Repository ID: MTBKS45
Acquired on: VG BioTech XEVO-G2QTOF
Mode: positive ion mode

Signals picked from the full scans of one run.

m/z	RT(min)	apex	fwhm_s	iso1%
117.073	1.29	4.1e2	1	-
130.086	1.29	3.6e2	1	-
186.955	1.30	5.8e2	1	-
275.995	1.31	5.5e2	1	-
196.045	1.31	4.1e2	1	-
182.986	1.32	3.6e2	4	20
128.952	1.32	6.4e2	6	-
135.946	1.32	6.2e2	4	-
169.034	1.32	3.5e2	2	-
184.983	1.33	3.5e2	1	-
186.961	1.34	4.2e2	1	-
135.944	1.34	3.5e2	1	-
130.967	1.34	6.9e2	3	-
186.957	1.35	6.1e2	2	-
150.057	1.37	5.0e2	1	-
233.063	1.37	3.5e2	1	-
310.086	1.38	3.4e2	1	-
130.968	1.39	6.6e2	6	16
118.033	1.39	6.5e2	3	-
310.092	1.39	4.5e2	3	-
162.024	1.39	4.1e2	3	-
344.085	1.40	7.6e2	4	-
309.090	1.40	5.5e2	1	-
233.060	1.40	5.1e2	3	-
233.063	1.41	4.6e2	1	-
310.087	1.41	3.7e2	1	-
135.946	1.41	5.5e2	1	-
186.958	1.42	6.6e2	4	-
233.054	1.42	3.3e2	2	-
182.032	1.43	7.1e2	1	-
124.040	1.43	3.6e2	1	-
169.036	1.45	5.8e2	2	-
163.941	1.45	3.9e2	4	-
143.954	1.46	3.6e2	1	-
184.986	1.46	3.6e2	4	-
186.956	1.47	6.4e2	2	-
151.061	1.48	3.4e2	1	-
104.054	1.48	6.7e2	1	-
186.958	1.50	7.6e2	4	-
358.099	1.50	4.5e2	3	-
145.931	1.50	3.9e2	3	-
159.968	1.51	3.9e2	1	-
186.956	1.51	5.5e2	1	-
139.964	1.51	3.5e2	2	-
143.960	1.53	6.3e2	1	-
128.952	1.53	7.7e2	6	16
182.986	1.54	4.3e2	1	-
358.095	1.54	4.8e2	1	-
184.985	1.57	3.5e2	2	-
97.969	1.57	3.6e2	2	-
186.959	1.59	7.4e2	3	-
163.941	1.60	3.9e2	5	-
96.962	1.61	3.4e2	2	-
197.053	1.61	3.4e2	2	-
411.020	1.62	4.7e2	1	-
198.043	1.62	3.5e2	3	-
411.006	1.62	6.0e2	1	-
491.978	1.62	3.9e2	1	-
359.103	1.64	3.5e2	1	-
118.943	1.64	3.9e2	0	-
96.962	1.64	3.8e2	2	-
117.936	1.65	4.0e2	2	-
491.976	1.65	3.8e2	1	28
491.972	1.66	5.0e2	1	-
198.042	1.66	4.3e2	3	-
159.970	1.67	3.8e2	1	-
97.969	1.68	4.0e2	1	-
163.941	1.68	4.2e2	5	-
164.073	1.69	3.6e2	1	-
142.960	1.70	4.1e2	0	-
198.042	1.70	5.7e2	1	-
135.947	1.72	6.2e2	3	-
142.963	1.72	3.4e2	0	-
174.113	1.72	4.5e2	3	-
171.150	1.73	3.7e2	1	-
308.092	1.73	3.9e2	1	28
182.986	1.73	3.9e2	0	-
249.968	1.74	4.2e2	2	-
98.059	1.74	3.7e2	0	-
186.959	1.74	5.8e2	1	-
291.141	1.74	4.2e2	1	-
178.037	1.74	3.3e2	1	-
930.016	1.74	5.0e2	2	30
438.057	1.74	5.7e2	3	-
396.056	1.74	6.1e2	3	-
174.116	1.74	4.6e2	1	-
276.000	1.74	4.1e2	1	-
412.017	1.74	7.3e2	2	-
133.033	1.74	6.3e2	2	-
797.145	1.74	4.8e2	1	-
117.039	1.74	4.1e2	1	-
87.027	1.75	7.5e2	2	-
476.011	1.75	4.4e2	2	-
413.013	1.75	3.7e2	1	-
493.980	1.75	3.6e2	1	-
727.185	1.75	4.8e2	1	48
291.139	1.75	6.6e2	2	-
276.005	1.75	6.5e2	2	-
380.080	1.75	6.3e2	2	-
133.017	1.75	3.4e2	1	-
